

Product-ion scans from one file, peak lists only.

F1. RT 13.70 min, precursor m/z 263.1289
minor (≤ 5 %) | 263.1293
moderate (5–25 %) | 247.1278,246.1168,219.1398,217.1152
major (> 25 %) | 245.1196
